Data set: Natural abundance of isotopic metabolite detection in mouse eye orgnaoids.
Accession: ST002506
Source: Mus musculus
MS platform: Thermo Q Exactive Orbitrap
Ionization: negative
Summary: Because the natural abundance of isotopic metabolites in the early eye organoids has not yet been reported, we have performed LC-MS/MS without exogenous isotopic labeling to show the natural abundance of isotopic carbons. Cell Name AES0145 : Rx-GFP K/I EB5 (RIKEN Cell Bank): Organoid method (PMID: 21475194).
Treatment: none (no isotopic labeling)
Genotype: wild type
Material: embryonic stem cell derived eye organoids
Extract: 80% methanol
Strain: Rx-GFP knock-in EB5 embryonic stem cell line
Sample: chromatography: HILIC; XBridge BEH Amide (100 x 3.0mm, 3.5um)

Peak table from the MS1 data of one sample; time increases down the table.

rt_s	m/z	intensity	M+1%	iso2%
625	89.0151	1.9e5	-	-
625	362.0446	1.8e5	-	-
625	429.0489	1.6e5	-	-
625	146.0925	1.3e5	-	-
625	444.0477	1.3e5	-	-
625	100.0413	1.0e5	-	-
625	128.0378	9.4e4	-	-
627	266.0047	5.5e5	-	-
627	359.0447	5.0e5	-	-
627	430.0115	3.9e5	-	-
627	512.0140	3.7e5	-	-
627	348.0080	3.3e5	-	-
627	337.0628	3.0e5	-	-
627	441.0482	2.9e5	-	-
627	523.0509	2.4e5	-	-
627	315.0811	2.4e5	-	-
627	605.0544	2.1e5	-	-
627	769.0662	2.0e5	-	-
627	147.0429	1.7e5	-	-
627	840.0340	1.5e5	-	-
627	184.0018	1.4e5	-	-
627	130.0938	1.3e5	-	-
627	225.9863	1.1e5	-	-
627	787.0752	9.0e4	-	-
627	500.0847	8.1e4	-	-
627	116.0457	7.6e4	-	-
628	140.9715	8.2e5	-	-
628	742.0530	8.0e5	27	-
628	473.0741	6.5e5	18	-
628	555.0783	5.5e5	-	-
628	258.0592	4.4e5	-	-
628	594.0183	4.1e5	-	-
628	201.0493	3.7e5	-	-
628	140.8395	3.5e5	-	-
628	824.0570	3.2e5	31	-
628	88.9359	2.3e5	-	-
628	541.0595	2.2e5	-	-
628	145.9981	2.1e5	-	-
628	336.0791	1.7e5	-	-
628	411.0654	1.4e5	-	-
628	851.0695	1.3e5	-	-
628	489.0482	1.2e5	-	-
628	801.0910	1.2e5	-	-
628	284.0301	1.0e5	-	-
628	664.0936	1.0e5	-	-
628	142.0870	8.9e4	-	-
628	92.0115	7.2e4	-	-
628	304.8803	6.8e4	-	-
630	391.0713	9.1e5	13	-
630	141.1933	5.7e5	-	-
630	236.9991	5.4e5	-	-
630	280.0413	3.0e5	-	-
630	295.0525	2.8e5	-	-
630	719.0870	2.5e5	-	-
630	758.0299	2.3e5	-	-
630	109.0406	2.3e5	-	-
630	257.0753	2.0e5	-	-
630	305.0405	2.0e5	-	-
630	623.0668	1.8e5	-	-
630	705.0717	1.5e5	-	-
630	418.0820	1.3e5	-	-
630	362.0813	1.3e5	-	-
630	256.2362	1.1e5	-	-
630	146.0587	1.1e5	-	-
630	540.1023	1.1e5	-	-
630	128.0544	9.2e4	-	-
630	653.0566	8.3e4	-	-
631	272.0861	3.6e5	-	-
631	637.0830	3.1e5	-	-
631	245.0753	2.9e5	-	-
631	377.0558	2.8e5	-	-
631	319.0024	2.3e5	-	-
631	459.0586	1.8e5	-	-
631	273.0702	1.8e5	-	-
631	223.0308	1.7e5	-	-
631	215.0172	1.7e5	-	-
631	227.2015	7.5e4	-	-
636	141.0610	8.0e5	-	-
636	115.0037	2.4e5	-	-
636	106.0397	1.2e5	-	-
636	118.0297	1.0e5	-	-
636	104.0316	8.8e4	-	-
636	85.0299	6.2e4	-	-
638	366.0188	2.8e5	-	-
638	280.0777	1.7e5	-	-
638	161.9940	1.6e5	-	-
638	116.0757	1.5e5	-	-
638	148.0711	1.5e5	-	-
638	776.0383	1.5e5	-	-
638	104.0388	1.4e5	-	-
638	313.0628	1.3e5	-	-
638	436.0926	1.1e5	-	-
638	723.0818	1.0e5	-	-
638	219.0588	9.9e4	-	-
638	304.9996	9.8e4	-	-
638	462.0581	9.5e4	-	-
638	210.0383	8.9e4	-	-
640	760.0660	7.3e5	24	-
640	216.0488	7.3e5	10	-
640	318.0184	5.7e5	-	-
640	214.0333	4.2e5	-	-
640	196.0590	3.9e5	-	-
640	530.0234	3.8e5	-	-
640	448.0216	3.5e5	-	-
640	113.0356	3.5e5	-	-
640	612.0305	3.3e5	-	-
640	400.0219	3.3e5	-	-
640	842.0703	3.0e5	35	-
640	694.0352	2.8e5	-	-
640	477.0690	2.1e5	-	-
640	564.0284	1.9e5	-	-
640	154.0120	1.7e5	-	-
640	559.0735	1.6e5	-	-
640	298.0521	1.1e5	-	-
640	858.0454	1.1e5	-	-
640	258.0703	1.0e5	-	-
640	135.0505	9.8e4	-	-
640	187.0358	8.8e4	-	-
641	140.9729	8.9e5	-	-
641	219.5625	8.3e5	19	-
641	213.0492	6.1e5	-	-
641	89.0028	4.6e5	-	-
641	482.0244	2.1e5	-	-
641	569.0075	2.1e5	-	-
641	646.0322	1.9e5	-	-
641	395.0663	1.8e5	-	-
641	728.0373	1.7e5	-	-
641	641.0775	1.4e5	-	-
641	172.0223	1.3e5	-	-
641	380.0553	1.1e5	-	-
641	202.0119	1.1e5	-	-
641	317.1200	9.8e4	-	-
641	159.0767	9.2e4	-	-
641	104.0076	7.9e4	-	-
641	121.0408	6.8e4	-	-
641	113.0243	6.4e4	-	-
643	89.1133	3.3e5	-	-
643	89.0345	1.7e5	-	-
643	114.0196	1.5e5	-	-
643	175.0359	1.1e5	-	-
643	140.9925	8.0e4	-	-
644	553.0367	5.9e5	-	-
644	499.0390	5.3e5	-	-
644	122.0247	1.5e5	-	-
644	484.0957	9.1e4	-	-
644	223.1084	8.8e4	-	-
644	101.0613	7.1e4	-	-
646	316.1169	6.0e5	-	-
646	365.0321	2.9e5	-	-
646	482.0744	2.9e5	-	-
646	294.0935	2.7e5	-	-
646	398.1201	2.6e5	-	-
646	130.0826	2.6e5	-	-
646	116.0627	2.0e5	-	-
646	444.9852	1.8e5	-	-
646	562.1274	1.8e5	-	-
646	387.0001	1.6e5	-	-
646	336.0372	1.6e5	-	-
646	230.5533	1.5e5	-	-
646	895.0248	1.1e5	-	-
646	364.9792	9.8e4	-	-
646	165.0669	9.7e4	-	-
646	597.0179	8.8e4	-	-
646	644.1317	8.7e4	-	-
646	92.0113	7.2e4	-	-
646	702.0240	6.9e4	-	-
646	679.0262	5.5e4	-	-
648	447.0346	3.7e5	-	-
648	281.0869	3.4e5	-	-
648	140.8423	3.0e5	-	-
648	237.0684	2.8e5	-	-
648	376.0969	1.8e5	-	-
648	141.0020	1.8e5	-	-
648	242.0797	1.6e5	-	-
648	458.0996	1.4e5	-	-
648	472.0384	9.5e4	-	-
648	611.0440	8.4e4	-	-
648	305.1640	7.5e4	-	-
648	149.0605	7.2e4	-	-
648	140.9865	6.8e4	-	-
648	444.0840	6.5e4	-	-
649	480.1227	1.6e5	-	-
649	624.0672	1.3e5	-	-
649	130.0938	1.3e5	-	-
649	210.0077	1.2e5	-	-
649	756.0461	1.0e5	-	-
649	113.0487	8.7e4	-	-
649	140.6665	7.3e4	-	-
651	89.0278	8.2e5	-	-
651	296.0516	5.6e5	-	-
651	89.0027	4.6e5	-	-
651	373.0109	3.0e5	-	-
651	378.0550	2.8e5	-	-
651	542.0605	2.2e5	-	-
651	455.0138	1.9e5	41	-
651	223.0306	1.9e5	-	-
651	292.0107	1.6e5	-	-
651	266.0756	1.4e5	-	-
651	608.9914	1.2e5	-	-
651	144.0244	1.1e5	-	-
651	199.0781	1.1e5	-	-
651	95.0258	9.6e4	-	-
651	173.0345	9.6e4	-	-
651	788.0767	9.2e4	-	-
651	165.0750	8.2e4	-	-
653	716.0461	7.7e5	-	-
653	258.0469	4.7e5	-	-
653	460.0579	2.7e5	-	-
653	131.0845	1.6e5	-	-
653	728.0875	1.1e5	-	-
653	140.9887	1.0e5	-	-
653	157.1230	9.9e4	-	-
653	500.0430	9.6e4	-	-
653	132.0667	6.5e4	-	-
654	92.9287	2.6e5	-	-
654	94.9258	2.4e5	-	-
656	710.0638	3.4e5	-	-
656	89.0480	3.4e5	-	-
656	176.0441	2.9e5	-	-
656	828.9927	1.3e5	-	-
656	155.0591	1.2e5	-	-
656	70.3391	1.0e5	-	-
656	764.0339	9.8e4	-	-
656	132.9463	9.7e4	-	-
656	172.9579	8.6e4	-	-
656	706.0712	8.1e4	-	-
656	118.0761	7.7e4	-	-
656	253.2171	6.8e4	-	-
656	740.0066	6.3e4	-	-
657	302.5333	8.0e5	25	-
657	318.0684	5.9e5	-	-
657	628.0587	3.9e5	30	-
657	340.0504	3.4e5	-	-
657	606.0751	3.0e5	29	-
657	61.2282	2.5e5	-	-
657	564.0792	1.8e5	-	-
657	526.9874	1.4e5	-	-
657	61.2273	1.3e5	-	-
657	732.0465	1.3e5	-	-
657	420.0473	1.3e5	-	-
657	468.9943	1.2e5	-	-
657	70.3402	1.1e5	-	-
657	814.0512	1.1e5	-	-
657	137.0359	9.2e4	-	-
657	356.0244	6.7e4	-	-
657	96.7594	6.3e4	-	-
659	410.9879	2.7e5	-	-
659	717.0482	2.7e5	-	-
659	663.0480	2.5e5	-	-
659	537.0159	1.6e5	-	-
659	646.0827	1.4e5	-	-
659	76.0316	1.3e5	-	-
659	809.0272	1.2e5	-	-
659	850.0314	1.2e5	-	-
659	390.0344	1.1e5	-	-
659	822.0114	9.4e4	-	-
659	76.2576	9.1e4	-	-
659	304.8807	8.8e4	-	-
659	85.0298	8.3e4	-	-
659	817.0143	7.5e4	-	-
659	210.0381	6.8e4	-	-
659	797.5472	6.8e4	-	-
659	446.9817	6.3e4	-	-
661	141.0622	9.0e5	-	-
661	879.0519	5.8e5	26	-
661	813.0206	4.5e5	22	14
661	400.0714	3.2e5	-	-
661	130.0508	2.4e5	-	-
661	130.0825	2.4e5	-	-
661	82.0034	1.8e5	-	-
661	487.0025	1.7e5	-	-
661	846.0384	1.4e5	-	-
661	591.0249	1.3e5	-	-
661	836.9849	1.3e5	-	-
661	141.0016	1.2e5	-	-
661	282.9754	1.1e5	-	-
661	149.0649	1.1e5	-	-
661	554.0423	1.0e5	-	-
661	223.1091	9.5e4	-	-
661	305.1667	8.4e4	-	-
661	79.4521	7.6e4	-	-
661	540.1013	5.3e4	-	-
662	581.0437	3.4e5	20	-
662	509.0215	3.2e5	-	-
662	745.0525	1.3e5	-	-
662	619.0222	1.3e5	-	-
662	529.0374	1.2e5	-	-
662	776.0119	1.1e5	-	-
662	116.0683	1.1e5	-	-
662	343.0915	1.0e5	-	-
662	166.0510	9.3e4	-	-
662	171.0064	8.4e4	-	-
662	132.0762	8.1e4	-	-
662	502.0504	7.7e4	-	-
662	140.0626	7.5e4	-	-
662	321.0804	6.8e4	-	-
662	191.1123	6.3e4	-	-
662	116.0458	5.5e4	-	-
664	140.9709	8.3e5	-	-
664	89.0018	4.3e5	-	-
664	656.9990	4.0e5	20	-
664	574.9944	3.8e5	-	-
664	362.9817	3.0e5	-	-
664	422.0538	2.4e5	-	-
664	209.0043	2.3e5	-	-
664	732.0188	2.0e5	70	-
664	305.0086	1.9e5	-	-
664	338.0435	1.8e5	-	-
664	768.0269	1.7e5	-	-
664	504.0560	1.5e5	-	-
664	838.0514	1.4e5	-	-
664	116.0757	1.4e5	-	-
664	590.9683	1.2e5	-	-
664	686.0218	1.1e5	-	-
664	202.0262	1.1e5	-	-
664	645.0176	9.4e4	-	-
664	92.0381	9.2e4	-	-
664	142.0870	8.3e4	-	-
664	515.0140	7.4e4	-	-
664	538.0192	7.3e4	-	-
664	586.0604	6.3e4	-	-
665	141.0608	7.4e5	-	-
665	739.0036	3.8e5	-	-
665	821.0079	3.3e5	-	-
665	492.9903	3.1e5	-	-
665	262.0695	2.0e5	-	-
665	672.9722	1.5e5	-	-
665	727.0235	1.2e5	-	-
665	747.9911	5.9e4	-	-
665	416.0526	5.7e4	-	-
667	754.9799	1.9e5	-	-
667	136.0516	1.9e5	-	-
667	303.0832	7.8e4	-	-
667	366.0343	7.7e4	-	-
667	308.0312	6.5e4	-	-
667	428.0225	6.3e4	-	-
669	633.9812	1.4e5	-	-
669	121.0507	8.1e4	-	-
669	165.0668	6.7e4	-	-
670	856.9772	3.8e5	-	-
670	674.9850	1.9e5	-	-
670	592.9782	1.6e5	-	-
670	551.9747	1.1e5	-	-
670	217.0030	9.9e4	-	-
670	745.0062	9.4e4	-	-
670	704.0051	8.2e4	-	-
672	774.9727	7.4e5	19	-
672	269.0877	1.1e5	-	-
672	135.0507	1.1e5	-	-
674	790.9469	3.2e5	-	-
674	394.9619	2.5e5	-	-
674	89.0325	1.0e5	-	-
675	344.8720	2.5e5	-	-
675	599.9242	2.5e5	-	-
675	96.9871	2.2e5	-	-
675	768.8721	2.1e5	-	-
675	118.9419	2.0e5	-	-
675	96.9361	1.8e5	-	-
675	96.9652	1.5e5	-	-
675	626.7417	1.4e5	-	-
675	681.9312	1.4e5	-	-
675	722.9320	1.1e5	-	-
675	300.9192	1.1e5	-	-
675	119.0727	1.1e5	-	-
675	500.7813	9.7e4	-	-
675	642.9107	6.7e4	-	-
677	216.9188	8.7e5	-	-
677	670.8908	8.7e5	17	-
677	544.9306	6.7e5	-	-
677	260.9660	5.4e5	-	-
677	752.8981	5.1e5	-	-
677	566.8122	4.7e5	-	-
677	98.9653	4.7e5	-	-
677	484.8074	4.6e5	-	-
677	276.8471	4.5e5	-	-
677	97.9603	4.0e5	-	-
677	440.8533	3.8e5	-	-
677	522.8560	3.3e5	-	-
677	402.8047	3.2e5	-	-
677	262.8689	3.0e5	-	-
677	604.8601	2.9e5	-	-
677	648.8159	2.7e5	-	-
677	380.8228	2.2e5	-	-
677	240.8869	1.9e5	-	-
677	850.8763	1.9e5	-	-
677	730.8200	1.9e5	-	-
677	544.7355	1.9e5	-	-
677	201.9442	1.7e5	-	-
677	154.9187	1.6e5	-	-
677	323.0287	1.6e5	-	-
677	295.9935	1.5e5	-	-
677	558.9227	1.5e5	-	-
677	640.9267	1.4e5	-	-
677	254.8651	1.4e5	-	-
677	130.1270	1.4e5	-	-
677	358.8405	1.4e5	-	-
677	700.9544	1.4e5	-	-
677	664.7898	1.3e5	-	-
677	336.2229	1.3e5	-	-
677	276.9400	1.3e5	-	-
